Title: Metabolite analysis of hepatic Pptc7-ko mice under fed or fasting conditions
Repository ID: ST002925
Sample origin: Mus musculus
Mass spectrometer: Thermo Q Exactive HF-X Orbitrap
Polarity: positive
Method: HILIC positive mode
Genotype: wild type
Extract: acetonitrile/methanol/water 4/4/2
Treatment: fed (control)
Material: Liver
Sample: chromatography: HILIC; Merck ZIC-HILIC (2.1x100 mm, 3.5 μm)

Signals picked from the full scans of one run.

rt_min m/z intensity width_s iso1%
23.29 123.749 1.3e6 9 -
23.29 124.426 1.3e6 10 -
23.29 122.990 9.2e5 7 -
23.29 150.098 5.6e5 15 -
23.29 99.051 3.4e5 10 -
23.30 152.045 8.8e5 16 -
23.32 140.077 6.4e5 16 -
23.32 124.159 6.4e5 12 -
23.33 156.076 3.5e6 10 8
23.33 164.118 4.0e5 3 -
23.34 100.063 3.7e6 6 -
23.34 126.094 1.3e6 5 -
23.34 138.098 1.0e6 23 -
23.35 126.087 5.6e5 8 -
23.36 110.071 1.3e6 4 -
23.36 221.103 7.3e5 23 -
23.36 179.112 4.7e5 26 -
23.37 123.997 2.1e6 3 -
23.37 124.062 7.4e5 14 -
23.37 99.075 5.7e5 10 -
23.37 136.076 3.5e5 35 -
23.39 136.082 1.9e6 22 -
23.40 83.050 1.0e6 17 -
23.40 123.056 9.9e5 9 -
23.40 70.066 8.4e5 11 -
23.40 122.048 8.4e5 29 -
23.40 113.071 5.4e5 7 -
23.40 123.414 5.3e5 8 -
23.40 122.746 5.0e5 8 -
23.41 150.066 9.5e5 15 -
23.41 97.076 8.4e5 3 -
23.42 175.098 9.5e5 3 -
23.44 126.094 1.3e6 5 -
23.44 124.014 5.3e5 5 -
23.44 124.062 4.6e5 7 -
23.44 135.054 3.4e5 40 -
23.45 126.087 5.0e5 6 -
23.46 178.108 4.1e6 40 -
23.47 124.177 4.2e6 3 -
23.47 123.996 2.6e6 8 -
23.47 96.069 1.8e6 3 -
23.47 123.999 1.3e6 2 -
23.47 97.076 1.3e6 3 -
23.47 82.101 5.8e5 5 -
23.48 93.045 2.8e6 26 -
23.50 101.060 7.0e5 43 -
23.52 123.055 8.8e5 4 -
23.52 122.746 6.3e5 6 -
23.55 126.094 1.0e6 10 -
23.55 72.069 7.5e5 7 -
23.56 91.055 5.0e5 66 -
23.61 83.061 4.2e6 4 -
23.61 100.040 2.4e6 31 -
23.61 123.056 1.0e6 7 -
23.61 80.037 7.5e5 31 -
23.61 256.263 4.5e5 8 -
23.62 122.071 1.7e6 3 -
23.62 96.069 1.0e6 4 -
23.62 148.087 8.9e5 3 -
23.62 160.074 7.2e5 6 -
23.62 83.050 7.1e5 3 -
23.62 175.098 7.0e5 4 -
23.62 121.059 5.8e5 19 -
23.62 173.082 5.2e5 3 -
23.62 124.062 4.0e5 11 -
23.62 95.061 2.1e6 4 -
23.62 97.076 1.8e6 3 -
23.62 110.071 1.1e6 16 -
23.62 106.040 7.6e5 4 -
23.62 147.066 6.0e5 6 -
23.62 159.066 5.4e5 5 -
23.62 111.092 4.7e5 4 -
23.63 83.061 3.9e6 2 -
23.63 105.045 8.8e5 7 -
23.63 91.029 8.1e5 8 -
23.63 133.059 3.6e5 18 -
23.65 79.030 2.6e6 38 -
23.66 123.749 5.8e5 8 -
23.67 126.094 8.1e5 3 -
23.68 123.151 3.5e5 17 -
23.69 100.040 2.1e6 3 -
23.69 84.056 2.0e6 10 -
23.70 126.094 6.8e5 2 -
23.71 83.061 3.0e6 4 -
23.71 97.076 1.2e6 2 -
23.71 83.050 7.8e5 6 -
23.73 100.040 1.8e6 4 -
23.75 83.061 3.1e6 3 -
23.75 97.076 8.5e5 3 -
23.79 84.056 1.7e6 7 -
23.79 95.086 9.6e5 78 -
23.84 126.094 8.3e5 2 -
23.86 86.060 6.8e5 90 -
23.87 95.061 1.8e6 3 -
23.87 122.071 1.2e6 2 -
23.87 97.076 1.1e6 2 -
23.87 148.086 9.1e5 6 -
23.87 175.098 6.8e5 2 -
23.88 123.055 7.4e5 6 -
23.88 85.065 4.4e5 61 -
23.88 96.045 3.6e5 56 -
23.89 124.062 3.8e5 11 -
23.93 83.061 3.5e6 10 -
23.93 93.045 3.1e6 3 -
23.93 100.040 2.6e6 17 -
23.93 79.030 2.6e6 19 6
23.93 95.061 1.9e6 2 -
23.93 84.056 1.9e6 17 -
23.93 111.079 1.5e6 11 -
23.93 122.071 1.2e6 2 -
23.93 96.069 1.1e6 2 -
23.93 121.063 9.5e5 2 -
23.93 160.074 8.7e5 4 -
23.93 95.056 8.0e5 3 -
23.93 159.066 7.3e5 2 -
23.93 123.055 6.7e5 2 -
23.93 239.236 3.6e5 3 -
23.94 123.414 9.2e5 4 -
23.94 162.079 8.1e5 5 -
23.94 123.750 7.8e5 5 -
23.94 141.061 4.2e5 25 -
23.95 124.426 8.1e5 8 -
23.97 83.061 2.9e6 5 -
23.97 96.069 1.3e6 3 -
23.97 97.076 1.1e6 2 -
23.97 106.040 6.1e5 6 -
23.99 126.094 8.0e5 3 -
23.99 123.055 8.0e5 5 -
24.00 123.104 4.3e5 22 -
24.03 98.048 4.0e6 15 -
24.06 93.045 1.9e6 7 -
24.06 97.076 1.2e6 2 -
24.06 83.050 9.0e5 23 -
24.12 83.056 4.3e6 5 -
24.14 104.037 7.6e5 15 -
24.15 83.061 3.2e6 12 -
24.15 93.045 2.5e6 26 -
24.15 122.071 1.4e6 10 -
24.16 99.056 3.4e6 5 -
24.21 97.076 1.4e6 7 -
24.22 106.040 7.2e5 4 -
24.22 126.094 6.8e5 7 -
24.22 124.426 6.7e5 4 -
24.22 123.117 4.3e5 39 -
24.23 95.061 1.7e6 8 -
24.23 96.069 1.2e6 6 -
24.23 123.056 7.0e5 15 -
24.24 100.040 2.3e6 27 8
24.25 83.050 9.6e5 10 -
24.28 105.045 1.3e6 2 -
24.28 159.066 6.8e5 11 -
24.28 119.060 4.2e5 5 -
24.29 99.056 4.3e6 16 -
24.29 122.990 2.2e6 4 -
24.29 123.997 1.7e6 2 -
24.29 82.004 6.2e5 2 -
24.30 125.084 4.4e6 4 -
24.30 126.094 1.1e6 6 -
24.31 123.055 6.9e5 5 -
24.32 83.050 8.7e5 5 -
24.32 123.007 4.4e5 10 -
24.32 123.105 3.8e5 14 -
24.33 98.048 4.0e6 3 -
24.33 95.061 2.3e6 2 -
24.33 97.076 2.2e6 2 -
24.33 122.071 2.0e6 2 -
24.33 96.069 1.3e6 2 -
24.33 148.087 9.6e5 2 -
24.33 175.097 8.8e5 3 -
24.33 124.062 3.5e5 18 -
24.37 83.061 2.6e6 3 -
24.37 70.066 9.8e5 62 -
24.37 125.084 4.4e6 4 -
24.37 126.094 9.2e5 6 -
24.38 122.071 9.0e5 3 -
24.40 125.084 3.5e6 2 -
24.41 123.056 5.7e5 8 -
24.41 124.112 3.6e5 14 -
24.43 122.746 6.9e5 3 -
24.43 82.042 3.5e5 9 -
24.44 96.069 1.2e6 3 -
24.46 126.094 6.7e5 3 -
24.47 123.749 5.5e5 3 -
24.51 123.168 2.7e6 8 -
24.51 122.992 1.1e6 7 -
24.51 82.101 6.9e5 8 -
24.51 123.151 4.4e5 11 -
24.51 124.159 3.5e5 3 -
24.57 93.045 2.7e6 7 -
24.57 97.076 2.3e6 2 -
24.57 96.069 1.7e6 3 -
24.57 160.074 1.1e6 2 -
24.57 175.098 9.8e5 3 -
24.57 109.076 7.3e5 3 -
24.57 123.055 5.7e5 12 -
24.58 80.037 9.2e5 9 -
24.60 124.014 3.8e5 8 -
24.60 123.150 3.4e5 5 -
24.65 125.084 4.1e6 16 -
24.68 112.063 1.1e6 10 -
